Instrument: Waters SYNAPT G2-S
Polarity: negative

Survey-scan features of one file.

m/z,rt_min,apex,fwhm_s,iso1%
339.988,3.78,9.6e2,5,-
659.176,3.78,8.3e2,4,-
667.120,3.78,8.2e2,3,-
415.195,3.78,7.7e2,5,-
879.207,3.78,7.6e2,3,-
625.134,3.78,6.9e2,16,-
131.050,3.78,6.1e2,4,-
395.135,3.78,5.9e2,4,-
380.925,3.78,4.8e2,4,-
493.089,3.78,4.2e2,6,-
385.147,3.78,3.6e2,11,-
429.174,3.78,3.6e2,4,-
275.023,3.78,3.3e2,6,-
545.053,3.80,5.4e3,6,18
271.061,3.80,4.4e3,6,23
567.035,3.80,2.2e3,4,-
193.035,3.80,2.0e3,4,-
674.143,3.80,2.0e3,3,-
895.181,3.80,6.5e2,3,-
323.058,3.80,5.4e2,12,-
241.144,3.80,3.7e2,4,-
232.975,3.80,3.1e2,32,-
171.103,3.80,3.1e2,11,-
379.210,3.82,4.6e3,4,-
865.210,3.82,3.1e3,3,35
547.141,3.82,2.4e3,6,37
253.119,3.82,1.4e3,7,-
887.194,3.82,1.1e3,4,-
758.098,3.82,6.7e2,6,-
421.158,3.82,6.6e2,27,-
189.002,3.82,4.7e2,11,-
363.073,3.82,4.6e2,15,-
245.000,3.82,4.2e2,13,-
441.174,3.82,3.4e2,6,-
381.157,3.82,3.1e2,5,-
971.146,3.83,1.1e3,5,52
977.167,3.83,1.0e3,6,-
191.019,3.83,7.1e2,33,-
993.139,3.83,4.5e2,5,-
817.277,3.83,3.1e2,6,-
113.024,3.85,4.7e3,6,-
242.139,3.85,3.6e3,6,13
241.086,3.85,3.3e3,5,19
873.192,3.85,2.3e3,5,-
517.040,3.85,1.9e3,5,34
399.106,3.85,1.8e3,5,-
807.336,3.85,1.7e3,5,38
636.169,3.85,1.4e3,7,-
355.117,3.85,1.3e3,5,-
135.045,3.85,7.2e2,5,-
889.153,3.85,6.8e2,5,-
121.030,3.85,6.4e2,5,-
501.067,3.85,4.8e2,7,-
176.027,3.85,4.8e2,6,-
103.003,3.85,3.9e2,20,-
157.014,3.85,3.2e2,6,-
851.232,3.88,4.5e3,5,45
380.172,3.88,3.8e3,17,23
553.036,3.88,2.4e3,7,24
485.103,3.88,2.3e3,6,21
439.098,3.88,2.3e3,7,27
243.123,3.88,1.1e3,7,-
567.993,3.88,7.2e2,7,46
455.071,3.88,5.5e2,5,-
226.030,3.88,4.7e2,22,-
559.106,3.88,4.4e2,12,-
303.216,3.88,4.1e2,5,-
417.927,3.88,3.9e2,5,-
376.142,3.88,3.6e2,19,-
447.126,3.90,4.0e3,5,21
531.077,3.90,3.6e3,5,-
245.139,3.90,2.6e3,6,10
801.287,3.90,1.9e3,5,59
346.131,3.90,9.7e2,17,-
650.994,3.90,7.1e2,7,-
359.169,3.90,5.3e2,3,-
819.297,3.90,4.4e2,5,-
559.045,3.90,3.8e2,6,-
323.005,3.90,3.7e2,11,-
401.179,3.91,4.5e3,5,20
256.154,3.91,4.2e3,6,16
186.113,3.91,2.9e3,4,-
193.035,3.91,2.7e3,5,-
387.200,3.91,2.7e3,4,21
503.115,3.91,1.7e3,9,24
481.135,3.91,1.1e3,5,-
218.047,3.91,7.6e2,9,-
526.228,3.91,5.5e2,7,-
521.127,3.91,5.2e2,4,-
201.113,3.91,3.8e2,5,-
402.175,3.91,3.4e2,11,-
227.128,3.91,3.3e2,10,-
348.147,3.93,4.8e3,12,26
374.087,3.93,3.4e3,4,9
497.072,3.93,1.1e3,39,30
287.148,3.93,1.0e3,6,-
359.130,3.93,9.4e2,4,-
294.137,3.93,8.8e2,11,-
322.126,3.93,7.8e2,8,-
268.118,3.93,6.9e2,4,-
